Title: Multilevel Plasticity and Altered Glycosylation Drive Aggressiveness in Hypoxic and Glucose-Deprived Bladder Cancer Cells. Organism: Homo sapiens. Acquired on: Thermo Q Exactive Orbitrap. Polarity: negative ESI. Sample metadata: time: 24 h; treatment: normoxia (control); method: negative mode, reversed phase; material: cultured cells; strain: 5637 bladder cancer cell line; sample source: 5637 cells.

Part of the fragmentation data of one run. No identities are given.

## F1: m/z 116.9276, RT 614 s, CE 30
66.0086:9 73.0282:2 90.0086:3 99.9248:25 100.9249:3 116.9277:100

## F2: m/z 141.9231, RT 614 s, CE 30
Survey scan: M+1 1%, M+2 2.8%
99.9248:100 100.9250:6 109.9329:9 141.9233:5

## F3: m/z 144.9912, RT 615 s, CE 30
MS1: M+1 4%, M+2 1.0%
66.0089:4 80.9946:78 99.0806:5 100.9325:7 101.0600:4 115.9199:100 116.9201:5 118.0152:6

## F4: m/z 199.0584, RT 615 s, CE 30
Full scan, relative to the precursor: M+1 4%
61.9871:100

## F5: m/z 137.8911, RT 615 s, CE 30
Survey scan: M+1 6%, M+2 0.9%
50.8992:3 54.0238:3 79.0904:3 96.9592:21 108.0208:24 137.8910:100

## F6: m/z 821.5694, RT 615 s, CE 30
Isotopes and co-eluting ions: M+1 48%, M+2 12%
61.9872:100 165.1174:5 281.2489:6 787.9028:4

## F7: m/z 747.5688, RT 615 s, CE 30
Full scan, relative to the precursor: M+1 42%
78.9580:100 165.1206:17 168.0423:19 255.1347:12 300.0055:12 411.0422:12

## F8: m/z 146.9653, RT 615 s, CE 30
61.9872:100

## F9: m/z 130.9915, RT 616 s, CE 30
61.9872:100

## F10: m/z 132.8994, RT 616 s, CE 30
68.9946:100 112.9847:28 115.9198:24 132.8994:73

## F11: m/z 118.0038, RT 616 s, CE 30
66.0086:100 100.9251:13 101.9233:7 118.0043:17

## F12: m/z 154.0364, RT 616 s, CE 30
66.0083:7 85.0034:55 87.9994:50 101.0119:5 103.1135:6 127.0255:100

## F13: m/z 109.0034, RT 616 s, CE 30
57.0027:52 81.9922:100 109.0031:58

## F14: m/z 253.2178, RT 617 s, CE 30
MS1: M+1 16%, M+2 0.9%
83.0489:2 88.0652:1 161.8461:1 165.1134:1 165.1250:2 253.2183:100

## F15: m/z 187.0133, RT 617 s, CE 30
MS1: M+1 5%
66.0085:79 125.0968:80 129.0534:63 129.9529:57 136.9303:60 144.0068:98 165.1116:100 176.0403:62

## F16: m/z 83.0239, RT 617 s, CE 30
66.9580:11 76.2712:2 83.0239:100

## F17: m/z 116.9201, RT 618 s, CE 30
66.0086:21 90.0086:9 99.9248:100 100.9250:9

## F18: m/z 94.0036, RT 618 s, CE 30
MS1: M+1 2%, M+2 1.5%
50.6887:54 51.4730:54 56.9173:56 61.3994:52 62.6560:51 79.9557:76 86.7026:70 94.0036:100

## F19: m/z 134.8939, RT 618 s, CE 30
99.9249:4 134.8940:100

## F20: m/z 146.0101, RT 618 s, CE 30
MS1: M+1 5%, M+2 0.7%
61.9871:100 146.0105:5

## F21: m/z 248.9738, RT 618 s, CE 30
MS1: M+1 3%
72.0420:13 111.9083:12 165.1086:21 202.1359:12 248.9745:100

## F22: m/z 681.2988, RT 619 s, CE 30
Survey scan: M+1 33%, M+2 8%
54.9464:35 60.9777:34 78.9580:40 106.1011:38 120.1180:39 123.9401:42 165.1069:100 448.7242:50

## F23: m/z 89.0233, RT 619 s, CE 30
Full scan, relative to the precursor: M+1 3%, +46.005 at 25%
52.9337:4 74.5322:4 89.0234:100

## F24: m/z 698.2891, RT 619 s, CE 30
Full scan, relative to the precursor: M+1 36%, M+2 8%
61.9872:100 165.0598:7 165.1052:8 355.7146:7 432.0490:10 444.2801:8 471.3556:8 578.9168:8 660.4141:11

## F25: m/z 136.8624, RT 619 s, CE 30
66.0084:9 99.9246:31 136.8625:100

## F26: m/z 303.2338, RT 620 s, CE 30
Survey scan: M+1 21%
52.9262:4 59.0125:20 165.0595:5 165.1627:5 187.9214:5 205.1965:7 259.2447:23 303.2339:100

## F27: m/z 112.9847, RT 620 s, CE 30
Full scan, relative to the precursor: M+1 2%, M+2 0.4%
68.9945:100

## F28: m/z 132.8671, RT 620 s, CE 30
68.9946:96 112.9849:35 115.9198:29 132.8671:100

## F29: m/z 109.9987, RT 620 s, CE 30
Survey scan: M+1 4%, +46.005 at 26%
53.2133:4 53.3330:4 58.3861:4 66.0085:6 76.7234:5 86.5604:5 106.9428:5 109.9987:100

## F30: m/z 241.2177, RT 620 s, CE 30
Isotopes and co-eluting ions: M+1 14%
55.9613:2 88.0013:3 129.8967:3 146.8488:3 165.1225:7 187.9328:3 241.2178:100
